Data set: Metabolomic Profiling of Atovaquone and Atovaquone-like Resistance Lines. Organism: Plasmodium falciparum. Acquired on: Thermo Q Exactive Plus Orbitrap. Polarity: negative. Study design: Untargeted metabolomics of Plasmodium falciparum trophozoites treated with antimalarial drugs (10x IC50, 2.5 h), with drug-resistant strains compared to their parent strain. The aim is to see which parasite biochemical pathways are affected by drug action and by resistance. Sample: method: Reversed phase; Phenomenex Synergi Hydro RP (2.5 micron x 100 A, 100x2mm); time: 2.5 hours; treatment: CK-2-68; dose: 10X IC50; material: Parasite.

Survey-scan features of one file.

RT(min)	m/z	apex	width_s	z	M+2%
17.89	484.339	1.2e5	17	-	-
17.89	261.171	1.2e5	13	1	-
17.89	387.259	1.2e5	13	-	-
17.89	436.220	1.1e5	16	-	-
17.90	457.328	5.5e5	7	1	-
17.90	324.122	2.6e5	7	-	-
17.90	253.192	2.1e5	9	1	-
17.90	480.344	1.8e5	7	1	-
17.90	497.323	1.6e5	9	1	-
17.90	413.268	1.6e5	7	-	-
17.90	290.158	1.5e5	9	-	-
17.90	284.104	1.3e5	9	-	-
17.90	524.286	1.3e5	9	1	-
17.90	973.548	1.2e5	7	1	-
17.90	718.397	1.1e5	6	1	-
17.90	529.348	9.9e4	11	-	-
17.91	262.121	1.5e5	10	-	-
17.91	311.123	1.2e5	7	-	-
17.91	366.140	9.7e4	12	-	-
17.93	298.943	2.7e5	6	-	-
17.93	300.182	2.7e5	15	1	-
17.93	540.365	2.3e5	9	1	-
17.93	513.355	9.4e4	17	-	-
17.94	485.323	6.3e5	6	1	4
17.94	525.355	5.5e5	12	1	-
17.94	386.255	4.7e5	15	-	-
17.94	470.324	3.7e5	13	1	-
17.94	524.371	3.5e5	10	1	-
17.94	272.150	3.5e5	6	1	-
17.94	523.339	3.4e5	13	1	-
17.94	328.177	2.4e5	12	1	-
17.94	485.340	2.3e5	10	1	-
17.94	322.133	1.6e5	13	-	-
17.94	511.339	1.6e5	15	1	-
17.94	439.282	1.5e5	15	-	-
17.95	538.350	1.7e5	8	1	-
17.95	256.228	1.5e5	8	1	-
17.95	449.303	9.4e4	6	-	-
17.96	521.323	1.1e5	9	1	-
17.97	274.166	4.3e5	9	-	-
17.97	452.266	4.1e5	6	-	-
17.97	294.171	3.0e5	9	1	-
17.97	533.394	2.0e5	8	1	-
17.97	260.150	1.8e5	13	-	-
17.97	286.266	1.6e5	8	-	-
17.97	527.370	1.4e5	16	1	-
17.97	427.282	9.4e4	9	1	-
17.98	345.281	2.1e5	8	-	-
17.98	510.391	1.6e5	15	-	-
17.98	482.360	1.2e5	12	1	-
17.98	330.177	1.1e5	16	-	-
17.99	366.263	2.2e5	11	1	-
18.01	303.193	1.3e5	8	-	-
18.04	512.371	1.4e5	9	1	-
18.04	499.449	1.3e5	6	1	-
18.04	302.234	9.7e4	6	-	-
18.05	489.295	3.9e5	5	1	-
18.05	367.297	2.9e5	7	1	-
18.05	497.360	2.0e5	11	1	-
18.05	495.344	1.5e5	17	1	-
18.05	302.178	1.1e5	5	-	-
18.06	346.185	5.4e5	6	1	-
18.06	455.350	4.8e5	4	1	-
18.06	481.329	4.4e5	4	1	-
18.06	322.164	2.8e5	7	1	-
18.06	481.310	9.3e4	7	1	-
18.07	483.344	3.0e5	5	1	-
18.07	345.189	2.7e5	5	-	-
18.07	538.386	1.2e5	8	1	-
18.07	400.271	1.2e5	6	1	-
18.08	522.355	2.8e5	6	1	-
18.08	495.417	1.9e5	7	1	-
18.08	399.287	1.3e5	5	-	-
18.09	286.239	3.2e5	29	1	-
18.09	418.264	2.8e5	4	1	-
18.09	295.203	2.3e5	7	1	-
18.09	354.265	1.7e5	6	1	-
18.09	328.286	1.5e5	7	1	-
18.09	566.454	1.4e5	17	1	-
18.09	493.329	1.4e5	22	1	27
18.09	356.281	1.3e5	5	1	-
18.09	432.280	1.2e5	4	-	-
18.09	369.276	1.2e5	10	1	-
18.09	310.239	1.1e5	7	-	-
18.09	390.285	1.0e5	8	-	-
18.10	451.319	5.4e5	5	1	-
18.10	267.172	1.3e5	10	-	-
18.10	506.360	1.3e5	6	1	-
18.10	344.979	1.2e5	5	-	-
18.10	352.250	1.2e5	5	-	-
18.10	482.324	1.0e5	5	1	-
18.10	453.443	9.7e4	9	1	-
18.11	251.132	3.2e5	7	1	-
18.11	468.309	2.7e5	9	1	12
18.11	340.286	1.1e5	7	-	-
18.13	421.308	2.7e5	7	1	-
18.13	438.287	1.8e5	5	1	-
18.13	452.314	1.1e5	8	1	-
18.14	301.177	4.7e5	7	1	-
18.14	351.266	4.3e5	7	1	-
